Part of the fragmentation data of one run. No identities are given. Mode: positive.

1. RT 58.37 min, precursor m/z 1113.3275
(531.3406,14.97); (628.7834,4.29); (649.4061,4.42); (654.1785,13.10); (667.6746,16.72); (743.7371,6.82); (744.7837,100.00); (745.8819,50.93)
(795.1113,6.24); (819.2899,3.12); (941.7661,21.23); (952.0607,33.91); (953.0232,13.26); (1011.0548,5.62); (1025.2372,29.86); (1026.0306,42.87)
(1040.0785,14.73); (1055.0323,8.11)

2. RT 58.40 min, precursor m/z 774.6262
(184.0305,71.63); (184.9842,12.49); (186.0102,2.44); (414.3053,9.01); (463.2940,2.02); (481.3052,4.11); (633.6210,17.35); (651.6224,7.74)
(731.5713,100.00); (756.6174,1.10); (774.6319,2.58)

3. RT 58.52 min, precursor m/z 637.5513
(135.0483,1.31); (157.0379,1.31); (171.0278,1.42); (185.1211,1.50); (199.1271,1.84); (201.1546,1.41); (211.1102,1.87); (213.1137,2.11)
(215.2038,1.47); (225.0798,1.30); (227.1735,1.94); (247.1907,1.62); (267.1627,1.55); (289.2407,5.01); (293.1961,2.85); (305.3134,5.29)
(307.2623,100.00); (309.3560,2.01); (311.1382,7.12); (313.2043,2.79); (329.1819,1.33); (331.2870,1.90); (333.3553,1.77); (563.6373,2.22)
(581.2934,13.90); (601.6531,1.95); (619.5692,26.76); (620.5813,1.47)

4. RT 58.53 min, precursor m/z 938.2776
(147.0656,5.83); (149.0445,15.09); (163.0605,2.34); (207.0315,4.68); (221.0841,7.72); (223.0636,10.17); (225.0430,8.21); (237.0788,60.30)
(239.0955,2.35); (266.9988,18.21); (281.0509,28.47); (285.0090,27.98); (299.0610,18.19); (324.9870,2.12); (341.0170,44.48); (355.0692,100.00)
(359.0281,24.90); (371.1014,3.14); (400.9833,2.59); (415.0355,4.87); (429.0876,13.66); (504.3425,5.87); (532.3742,3.14); (568.6014,14.06)
(656.8964,3.50); (657.8980,4.81); (744.9724,2.58); (745.9718,3.13)

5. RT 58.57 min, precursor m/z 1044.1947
(280.8806,6.59); (453.4542,6.40); (483.4148,9.12); (506.5361,7.34); (656.8069,11.49); (668.8620,7.97); (761.3335,7.19); (817.0456,11.05)
(817.8008,7.76); (831.0115,98.54); (847.2637,25.34); (905.1994,50.10); (921.0847,34.06); (936.5428,41.41); (937.2618,100.00); (939.2979,6.04)
(956.2583,11.30); (978.9540,10.49); (982.9993,6.60); (991.9544,8.59); (993.2543,87.60); (1006.9557,8.56); (1008.6432,56.79); (1009.2553,96.39)
(1009.9045,15.72); (1011.0331,6.45); (1025.9203,32.32); (1026.9113,31.32)

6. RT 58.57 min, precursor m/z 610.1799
(147.0659,24.51); (149.0450,64.36); (167.0557,5.91); (207.0325,4.65); (221.0847,95.26); (222.0853,12.66); (225.0431,8.97); (239.0954,23.68)
(266.9994,68.75); (267.9997,11.94); (268.9783,4.77); (281.0516,69.48); (282.0522,13.46); (285.0099,96.48); (286.0102,17.57); (299.0619,38.35)
(300.0623,7.71); (326.9662,14.60); (339.0390,4.30); (341.0179,4.64); (344.9770,15.12); (355.0703,100.00); (356.0709,25.95); (400.9849,51.12)
(401.9856,14.92); (415.0372,8.01); (418.9955,12.51); (419.9961,3.60)

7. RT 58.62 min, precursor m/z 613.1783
(147.0655,12.65); (149.0446,27.95); (221.0840,47.68); (222.0847,27.73); (223.0801,23.47); (239.0949,9.66); (266.9983,15.06); (267.9987,14.64)
(268.9954,16.63); (281.0505,20.32); (282.0509,21.04); (283.0478,18.85); (284.0491,11.33); (285.0090,24.07); (286.0095,19.47); (287.0064,22.27)
(288.0067,10.47); (299.0610,12.18); (300.0612,10.66); (301.0585,10.06); (355.0692,42.97); (356.0698,77.59); (357.0670,100.00); (358.0674,87.79)
(402.9812,20.42); (403.9821,20.50); (417.0341,9.97); (418.0343,11.97)

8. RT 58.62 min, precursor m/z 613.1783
(221.0953,4.56); (222.0783,4.21); (223.0712,3.64); (267.0150,1.27); (268.0061,1.75); (269.0126,2.09); (270.0574,1.18); (281.0706,3.37)
(282.1436,4.26); (283.1426,4.71); (284.0631,2.21); (355.1314,42.94); (356.1424,71.29); (357.1193,100.00); (358.0873,82.52); (371.1689,2.73)
(372.1122,3.27); (373.2374,5.36); (374.1472,4.43); (417.0701,1.66); (418.0619,1.59); (492.1854,1.74); (579.2717,3.30); (580.1804,9.83)
(595.1116,2.21); (596.1840,4.95)

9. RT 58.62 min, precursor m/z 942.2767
(149.0442,24.60); (223.0654,18.87); (224.0643,12.31); (225.0465,15.94); (237.0792,87.55); (238.0796,55.42); (239.0751,43.73); (266.9982,23.99)
(268.9968,14.76); (281.0513,38.11); (283.0479,28.91); (285.0089,40.09); (286.0099,12.38); (287.0064,29.66); (299.0606,17.99); (301.0593,20.17)
(341.0167,30.64); (342.0160,27.34); (343.0141,48.17); (344.0187,12.14); (355.0697,82.03); (356.0721,49.07); (357.0666,100.00); (358.0678,40.89)
(359.0267,15.33); (359.0677,14.29); (360.0258,14.72); (361.0262,35.33)

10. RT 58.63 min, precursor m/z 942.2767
(281.0745,5.37); (283.0013,6.24); (341.0239,7.56); (342.0830,5.52); (343.0446,6.52); (355.0530,18.66); (356.0503,22.19); (357.0812,33.28)
(358.0664,11.93); (359.1442,8.65); (371.0845,4.64); (372.1371,5.38); (373.0797,9.06); (429.1162,27.20); (430.1263,32.69); (431.1201,53.42)
(432.1049,24.55); (433.0799,23.63); (446.2393,6.92); (447.1589,10.87); (448.1268,4.80); (505.1459,7.64); (506.1893,4.70); (521.2775,4.74)
(654.1925,4.74); (891.9305,17.09); (893.1998,100.00); (907.3414,31.25)

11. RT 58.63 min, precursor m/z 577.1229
(124.9811,2.29); (147.0654,35.94); (149.0446,83.06); (167.0555,5.40); (170.0882,2.21); (207.0307,4.00); (221.0840,100.00); (223.7727,2.37)
(225.0430,7.95); (230.2101,2.04); (239.0947,29.66); (264.2679,10.98); (266.9987,23.72); (281.0507,62.21); (285.0092,36.50); (299.0608,36.40)
(313.0286,2.75); (326.9652,20.65); (344.9758,15.82); (355.0688,17.97); (400.9835,75.63); (415.0341,7.66); (418.9951,17.27); (463.8884,1.92)
(541.6299,2.32)

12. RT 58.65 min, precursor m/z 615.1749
(149.0447,19.88); (151.0413,10.33); (221.0840,20.59); (222.0847,16.40); (223.0807,25.17); (224.0818,14.35); (268.9953,11.09); (269.9956,8.49)
(282.0503,7.71); (283.0475,18.96); (284.0480,15.84); (286.0091,8.00); (287.0066,18.10); (288.0065,10.71); (301.0580,10.72); (302.0587,8.91)
(355.0691,10.71); (356.0702,27.87); (357.0672,71.38); (358.0676,100.00); (359.0650,62.53); (360.0652,41.40); (403.9824,11.88); (404.9805,13.77)
(405.9798,11.65); (418.0338,9.70); (419.0323,9.37); (420.0324,8.71)

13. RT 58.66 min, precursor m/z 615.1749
(221.1087,2.44); (222.0912,3.01); (223.1630,5.00); (224.0919,2.99); (269.0562,2.48); (270.0221,2.02); (282.0860,2.11); (283.0963,4.98)
(284.0569,4.79); (285.0999,2.23); (355.1731,9.83); (356.1583,26.88); (357.1345,69.63); (358.1202,100.00); (359.1241,64.84); (360.1187,45.97)
(372.2824,1.99); (373.2552,3.03); (374.2503,5.14); (375.1539,3.48); (376.1825,2.22); (418.1010,1.31); (419.1681,1.51); (494.1776,1.62)
(581.3193,3.16); (582.2145,12.44); (597.1945,1.55); (598.2481,5.15)

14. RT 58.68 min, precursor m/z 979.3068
(249.2666,12.62); (345.1608,16.32); (353.1983,20.70); (538.5547,14.83); (576.6479,17.89); (609.9005,58.64); (638.3734,12.12); (640.6168,41.10)
(643.8066,34.27); (658.6964,93.42); (668.4661,34.72); (677.6088,25.26); (692.8483,21.48); (695.4984,9.51); (696.9073,20.14); (697.6594,42.82)
(789.0431,21.41); (796.8568,49.44); (817.1495,10.69); (891.2806,100.00); (905.1464,27.43); (919.8073,29.19); (936.7808,20.34); (947.9694,19.93)
(959.8957,26.89); (961.1251,24.66); (962.7236,37.58)

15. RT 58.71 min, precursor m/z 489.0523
(147.0656,7.48); (149.0447,15.77); (167.0551,1.57); (400.9838,100.00); (418.9944,25.07); (489.0528,3.15)

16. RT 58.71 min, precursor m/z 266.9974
(224.9785,0.90); (250.9670,1.67); (266.9988,100.00)

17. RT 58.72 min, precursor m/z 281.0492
(69.0170,4.68); (125.1544,5.30); (128.0780,9.04); (134.1240,3.16); (139.1645,1.67); (149.0923,5.91); (156.0914,13.09); (165.1126,2.01)
(166.2165,2.96); (169.0955,1.76); (170.1313,1.85); (184.1603,6.96); (193.1846,3.95); (198.0422,6.55); (206.1780,3.96); (210.2097,3.34)
(221.2083,6.81); (235.1960,2.64); (239.2664,2.11); (245.2661,36.09); (255.0302,3.89); (263.2899,100.00); (264.3114,69.74); (265.1522,21.57)
(266.9902,12.18); (268.1331,2.45)

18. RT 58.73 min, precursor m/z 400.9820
(311.3672,2.51); (383.3613,7.10); (385.1708,5.05); (386.0234,100.00); (388.1806,3.42)

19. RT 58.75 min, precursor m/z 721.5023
(183.9832,100.00); (185.0205,20.58); (186.0804,1.24); (279.1171,1.24); (280.3307,2.83); (538.6873,1.24); (577.5934,1.09); (580.6801,8.16)
(581.6238,10.05); (597.6680,4.19); (598.5961,2.27); (621.8849,1.12); (663.5668,12.32); (677.4976,2.39); (703.7078,1.08); (704.5046,1.59)
(705.4838,2.38); (712.7051,1.52)

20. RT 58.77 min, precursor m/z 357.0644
(91.0570,1.30); (266.9987,14.56); (267.9988,22.46); (268.9956,35.82); (269.9772,1.54); (270.9737,1.34); (285.0094,21.00); (286.0096,31.54)
(287.0065,47.44); (340.0392,1.66); (341.0360,2.75); (357.0672,100.00)

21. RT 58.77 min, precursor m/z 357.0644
(266.9928,26.90); (267.9814,28.81); (268.9756,100.00); (269.9869,2.96); (270.9887,5.45); (285.0381,8.51); (286.0154,7.43); (287.0635,30.08)
(340.1894,3.90); (341.0529,9.16)

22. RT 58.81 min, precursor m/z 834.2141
(92.1236,2.35); (125.0003,3.35); (134.0000,3.33); (146.9807,6.70); (149.0447,4.97); (184.0728,100.00); (207.0317,2.99); (207.9984,11.40)
(223.0630,4.90); (251.2326,3.38); (281.0497,5.94); (299.0628,3.61); (341.0171,4.81); (355.0681,15.88); (358.3165,2.99); (377.6793,3.46)
(424.1726,3.09); (543.0204,3.00); (650.5813,30.57); (651.5898,12.62); (747.4862,8.76); (774.5760,7.90); (813.2106,3.22)

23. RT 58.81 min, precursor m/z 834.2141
(184.0709,2.92); (281.1621,1.72); (341.0360,1.49); (355.1614,5.36); (371.0956,4.96); (429.1587,3.03); (445.2189,4.12); (503.1682,1.30)
(519.2554,1.40); (623.1391,1.80); (649.6737,2.56); (651.5446,1.71); (697.1794,4.04); (711.2043,8.98); (726.0652,1.33); (727.1407,13.48)
(746.1871,2.14); (747.7117,3.80); (774.6634,17.14); (775.7417,11.12); (785.1774,6.48); (798.1154,1.80); (799.2428,23.58); (800.5377,1.97)
(801.2164,7.71); (815.5385,8.37); (817.1218,100.00); (818.1622,2.90)

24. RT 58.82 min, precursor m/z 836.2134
(97.1008,1.79); (124.9066,1.66); (146.9815,100.00); (149.0439,2.14); (184.0729,45.48); (242.0289,1.60); (265.2513,2.49); (281.0529,2.20)
(293.2835,3.37); (294.7569,1.75); (343.0332,1.47); (349.6569,1.53); (352.1001,1.78); (383.3683,1.57); (467.2506,5.03); (476.1462,1.72)
(495.2726,2.04); (510.6195,1.61); (521.4943,2.18); (538.8419,1.47); (629.6990,1.61); (631.5651,43.95); (631.7234,1.55); (653.5460,84.33)
(777.5381,23.82); (789.0245,1.70)

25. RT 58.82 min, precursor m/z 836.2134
(184.0420,1.05); (651.6147,4.63); (653.6238,19.79); (713.1797,2.61); (729.0617,4.23); (776.6987,3.67); (777.6221,100.00); (787.1420,2.01)
(801.2257,7.59); (803.2147,2.48); (819.1060,32.13)

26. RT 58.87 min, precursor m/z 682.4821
(283.2695,40.33); (307.1985,4.16); (311.3189,38.89); (378.0538,6.05); (387.3556,6.59); (400.1936,5.11); (406.7577,7.33); (442.3070,10.72)
(454.2539,10.57); (461.0990,14.64); (478.6729,4.12); (490.5979,3.96); (502.7870,7.07); (515.2168,13.60); (522.6082,4.47); (528.3172,5.31)
(536.7557,4.21); (549.6410,6.34); (562.5937,24.95); (584.7152,16.58); (595.0792,70.46); (626.7346,4.97); (632.3710,6.28); (646.6004,5.45)
(653.6486,9.85); (664.7395,52.15); (665.5931,100.00); (673.5872,5.68)

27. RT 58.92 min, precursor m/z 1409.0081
(550.8773,32.08); (605.6559,26.00); (606.6790,50.59); (608.5095,15.36); (747.0278,31.52); (751.8729,7.66); (759.8461,82.18); (788.9185,19.10)
(810.7747,26.39); (814.6759,33.01); (884.0439,14.55); (950.9369,17.31); (1039.0332,56.74); (1100.8141,10.47); (1118.8219,8.76); (1135.1895,26.93)
(1229.3195,29.03); (1248.0320,100.00); (1359.3806,71.92)

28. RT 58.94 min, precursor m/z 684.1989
(147.0654,25.39); (149.0447,69.24); (167.0553,6.03); (188.1700,2.21); (207.0330,7.82); (221.0840,100.00); (225.0426,20.65); (239.0948,26.25)
(266.2834,7.32); (267.0004,6.38); (281.0507,18.58); (285.0096,11.23); (299.0609,13.59); (341.0172,34.30); (355.0694,49.56); (359.0273,17.87)
(400.9842,63.62); (415.0318,6.11); (415.4623,2.18); (418.9933,14.18); (429.0875,9.66); (448.8486,2.40); (458.9694,2.49); (475.0028,58.30)
(489.0534,8.36); (495.2490,2.23); (551.3166,2.58); (563.0762,5.22)

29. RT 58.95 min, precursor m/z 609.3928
(147.0655,3.28); (149.0446,7.09); (221.0840,24.27); (239.0949,6.40); (266.9985,5.76); (281.0506,14.18); (285.0093,6.65); (299.0607,8.92)
(326.9681,1.10); (344.9767,1.22); (355.0692,100.00); (371.1006,1.90); (400.9835,8.72); (415.0355,10.38); (418.9939,2.80); (489.0542,3.77)
(496.2686,3.97); (497.2713,9.04); (552.3282,1.70); (553.3341,6.45); (609.4011,1.31)

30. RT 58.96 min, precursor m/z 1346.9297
(390.3805,42.41); (666.4531,16.87); (684.5500,30.86); (685.5164,29.05); (712.3344,10.05); (735.7400,21.81); (742.4265,21.29); (794.7437,16.38)
(810.6877,72.07); (820.6537,12.60); (834.7961,10.27); (888.9799,39.43); (983.0452,10.82); (1009.0266,19.92); (1131.0552,39.89); (1227.0509,11.77)
(1242.9504,40.70); (1286.5261,50.44); (1294.4501,54.44); (1305.0354,59.08); (1329.1294,100.00); (1329.9631,13.28)

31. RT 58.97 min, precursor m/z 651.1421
(122.1512,1.47); (147.0654,28.22); (149.0446,60.89); (167.0544,5.55); (207.0320,11.29); (221.0840,100.00); (222.0806,1.53); (225.0424,21.12)
(239.0943,24.13); (266.9987,10.15); (281.0507,16.58); (285.0089,13.68); (299.0619,10.84); (324.9813,2.10); (327.0692,1.84); (341.0171,34.57)
(355.0688,27.15); (359.0280,16.55); (400.9835,53.66); (415.0336,2.04); (418.9933,12.45); (429.0879,2.06); (475.0025,28.47); (486.3539,1.20)
(489.0570,3.04); (620.0074,1.24); (629.6351,1.28); (632.6418,2.66)

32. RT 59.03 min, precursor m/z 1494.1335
(149.0435,11.04); (184.0726,100.00); (189.1707,9.05); (228.8667,7.09); (245.0914,9.47); (320.7317,10.06); (473.7742,8.95); (529.0641,9.89)
(550.1682,10.76); (696.2346,23.40); (820.6731,14.17); (941.5460,8.29); (982.7225,16.24); (1051.3947,8.48); (1058.1381,10.30); (1347.8470,70.83)
(1348.8297,18.95)

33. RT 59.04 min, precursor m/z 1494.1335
(605.5976,71.69); (606.6624,100.00); (607.7061,45.15); (696.3718,4.69); (697.5480,2.89); (706.7235,4.73); (734.6849,6.23); (746.0647,6.76)
(746.7637,39.11); (747.6515,68.76); (748.7803,34.31); (760.7794,11.54); (788.7982,8.39); (791.7485,2.14); (792.7904,2.02); (820.8071,3.53)
(982.8977,5.43); (983.8157,3.68); (1348.0612,22.51); (1348.9791,11.56); (1353.3580,2.44); (1435.2859,2.74)

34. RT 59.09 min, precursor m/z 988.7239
(258.0237,6.91); (309.1993,7.01); (326.0038,10.92); (352.2164,10.21); (362.3262,8.11); (365.1756,8.15); (523.4114,7.70); (603.2143,9.25)
(640.4366,8.49); (646.8465,22.58); (663.3906,7.47); (717.0247,9.38); (778.5936,10.15); (806.6935,8.51); (808.7733,8.35); (810.7520,13.18)
(826.7776,12.59); (841.5693,9.30); (905.7367,15.91); (910.9301,9.10); (928.7396,11.75); (930.6136,9.14); (933.5436,12.58); (945.7845,10.16)
(951.4954,7.35); (969.9694,10.99); (970.8193,100.00); (971.8740,15.11)

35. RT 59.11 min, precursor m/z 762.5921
(184.0132,100.00); (184.9982,11.53); (185.9978,2.66); (577.6143,1.19); (607.6018,2.28); (663.5465,16.59)

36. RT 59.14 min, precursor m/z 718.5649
(184.0729,100.00); (325.2730,2.72); (326.2765,3.97); (327.2795,2.08); (339.2889,11.46); (340.2922,17.00); (341.2948,10.27); (354.3081,1.49)
(355.3103,1.03); (378.2770,1.68); (379.2796,2.83); (380.2816,1.47); (478.3280,1.06); (718.5715,4.48)

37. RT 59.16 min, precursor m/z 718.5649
(184.0522,59.67); (280.3408,1.81); (281.3299,1.83); (325.3386,4.71); (326.3424,4.66); (327.3293,1.88); (339.3407,18.12); (340.3547,25.46)
(341.3398,9.33); (353.3564,1.73); (354.3927,3.14); (364.2950,8.01); (365.3148,7.95); (366.3690,2.87); (378.3356,78.66); (379.3310,100.00)
(380.3108,37.30); (392.3680,18.36); (393.3709,26.83); (394.3384,9.28); (478.4022,3.77); (577.6490,16.35); (698.9957,1.90); (699.6912,22.40)
(700.6777,26.17)

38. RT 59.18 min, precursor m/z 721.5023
(183.9990,100.00); (185.0293,11.24); (381.3708,1.00); (482.4266,1.18); (537.6759,1.42); (575.6700,1.26); (580.7131,11.87); (597.6065,2.21)
(621.5754,1.13); (663.6751,1.11); (702.8568,1.93); (703.9072,3.58); (704.8699,1.02)

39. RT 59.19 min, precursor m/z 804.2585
(207.0133,1.51); (237.0454,24.39); (311.1008,3.04); (355.0945,1.55); (371.0960,1.62); (385.1220,1.42); (418.3387,2.60); (459.1747,1.81)
(533.1844,3.84); (605.6445,7.90); (754.3741,10.03); (755.2684,100.00)

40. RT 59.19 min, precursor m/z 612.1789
(147.0655,8.95); (149.0447,25.95); (151.0413,4.36); (221.0842,42.82); (222.0847,12.76); (223.0805,17.53); (239.0946,10.56); (241.0918,5.60)
(266.9988,16.14); (267.9989,5.71); (268.9956,11.24); (281.0508,20.63); (282.0511,10.03); (283.0480,15.81); (285.0093,22.28); (286.0095,10.21)
(287.0065,16.82); (299.0613,12.14); (300.0625,6.82); (301.0587,10.85); (355.0694,66.31); (356.0702,43.04); (357.0672,100.00); (400.9829,6.95)
(401.9851,6.11); (402.9819,23.86); (417.0339,12.79); (420.9942,6.10)

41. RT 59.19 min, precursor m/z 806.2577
(163.0603,3.52); (184.0731,2.96); (207.0682,1.35); (223.0639,1.33); (237.0790,100.00); (238.0795,27.51); (239.0755,27.20); (311.0974,5.30)
(312.0979,2.81); (313.0949,2.73)

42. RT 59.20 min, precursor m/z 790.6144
(184.0722,100.00); (185.0504,22.56); (186.0291,5.57); (385.3701,4.80); (406.3986,14.65); (506.5718,1.46); (605.7041,90.62); (610.7759,1.53)
(649.7490,1.93); (692.7340,1.18); (747.7112,2.03); (772.7636,2.30)

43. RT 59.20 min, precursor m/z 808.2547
(120.9660,1.45); (146.9816,15.21); (163.0603,2.04); (164.0081,2.40); (165.0569,2.22); (184.0730,75.05); (223.0638,1.52); (237.0789,100.00)
(238.0794,47.27); (239.0755,66.60); (240.0766,13.05); (241.0715,6.55); (252.2679,1.37); (264.2685,4.26); (311.0968,4.00); (312.0990,3.53)
(313.0956,5.48); (314.0939,1.56); (315.0934,1.38); (357.0677,1.50); (603.5262,4.18); (624.5696,2.65); (625.5123,9.89); (666.5499,3.13)
(667.5550,1.72); (725.3782,1.81); (748.5430,1.41); (749.5101,2.96)

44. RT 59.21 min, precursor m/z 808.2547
(183.9643,2.89); (236.9845,9.76); (237.9882,5.50); (238.9944,8.85); (240.0013,1.98); (240.9955,1.02); (313.1705,1.26); (535.2192,1.15)
(537.2711,1.32); (625.6690,2.43); (628.7472,1.35); (639.6815,2.19); (666.6293,4.86); (667.6213,4.52); (748.5986,4.91); (749.5714,17.22)
(756.9851,2.21); (757.6956,2.82); (758.4580,22.49); (759.2407,100.00); (764.6275,1.16); (765.5840,1.83)

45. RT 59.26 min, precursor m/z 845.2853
(109.9860,3.44); (120.9665,4.82); (146.9816,100.00); (147.0656,4.71); (149.0443,14.14); (164.0083,10.00); (175.9812,3.42); (184.0730,64.45)
(221.0836,6.30); (222.2714,4.34); (281.0522,5.83); (293.6999,3.71); (330.8878,4.75); (358.8080,4.56); (428.9431,3.45); (434.3392,3.90)
(460.9469,6.44); (534.9664,14.36); (594.9362,11.35); (639.5695,21.96); (640.5747,14.76); (661.5531,63.87); (662.5575,36.21); (668.9554,29.88)
(703.5654,13.16); (704.5652,12.36); (785.5438,79.30); (786.5477,58.35)

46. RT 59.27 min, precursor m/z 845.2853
(183.9743,1.60); (549.1970,1.80); (623.1234,2.43); (659.6738,13.50); (660.6993,25.12); (661.7771,4.76); (662.7023,1.82); (683.1448,4.00)
(703.5871,7.18); (704.7028,4.35); (721.7667,2.25); (722.6603,1.84); (747.6995,1.60); (757.0870,9.63); (785.6160,100.00); (786.6259,55.71)
(801.5106,6.82); (802.7063,3.81); (826.6836,2.04); (827.7776,1.65)

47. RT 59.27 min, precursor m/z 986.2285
(143.8345,5.09); (154.1932,3.36); (179.8511,3.46); (194.8739,3.85); (201.8147,3.70); (204.9709,4.11); (243.2696,3.27); (248.1405,3.60)
(319.7096,3.42); (365.0989,5.43); (481.0084,3.71); (769.8929,4.84); (822.6397,12.62); (823.6451,100.00); (824.6512,31.46); (884.0959,3.87)
(945.5322,4.13)

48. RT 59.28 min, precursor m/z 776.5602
(95.0852,1.20); (120.9659,8.98); (121.1010,1.32); (124.9997,1.13); (135.1167,1.02); (145.9977,3.62); (164.0082,27.81); (184.0730,100.00)
(185.0767,2.39); (307.2991,5.48); (385.2730,7.68); (392.2920,1.61); (414.2739,2.74); (445.2684,1.50); (465.2366,8.09); (613.5548,8.81)
(635.5359,15.72); (636.5405,1.17); (653.5466,2.29); (733.5130,53.86); (734.5164,4.70)

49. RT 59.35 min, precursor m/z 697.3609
(151.1375,1.34); (209.1782,1.50); (223.1932,1.04); (280.3054,1.91); (305.3108,21.22); (306.3061,2.99); (322.1390,1.65); (323.3298,100.00)
(324.2834,14.50); (340.0155,33.23); (341.0309,1.90); (678.6646,1.92); (680.2312,38.92); (681.3430,5.34)

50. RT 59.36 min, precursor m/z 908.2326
(147.0654,12.70); (149.0448,37.40); (184.0728,10.28); (207.0314,20.62); (221.0850,5.33); (223.0633,37.52); (224.0632,9.85); (225.0425,44.43)
(226.0426,12.41); (239.2379,5.44); (266.9986,77.49); (267.2676,8.22); (267.9994,21.25); (268.9771,5.80); (281.0506,100.00); (282.0508,39.70)
(285.0093,96.44); (286.0096,36.69); (299.0612,61.13); (300.0613,28.91); (305.0098,6.10); (324.9864,8.31); (341.0172,68.51); (342.0178,42.26)
(355.0694,93.07); (356.0700,58.01); (359.0278,44.60); (360.0291,23.69)

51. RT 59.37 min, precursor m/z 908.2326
(147.0655,4.06); (149.0447,9.14); (184.0730,2.94); (207.0320,3.90); (221.0842,2.55); (223.0633,17.31); (225.0425,7.57); (239.2366,1.27)
(266.9985,16.52); (267.2679,1.07); (281.0506,35.13); (285.0092,22.88); (297.0815,2.82); (299.0609,21.01); (324.9858,1.38); (326.9638,1.33)
(339.0385,1.48); (341.0171,39.31); (344.9771,1.28); (355.0691,100.00); (359.0279,23.69); (371.1008,4.89); (415.0358,3.47); (429.0879,10.86)
(538.5550,1.20)

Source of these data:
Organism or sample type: Homo sapiens
Instrument: LTQ Orbitrap Velos
Sample: material: Calu-3 2B4 cells; treatment: mock infection; time: 24 hours; method: lipidomics, positive mode
Title: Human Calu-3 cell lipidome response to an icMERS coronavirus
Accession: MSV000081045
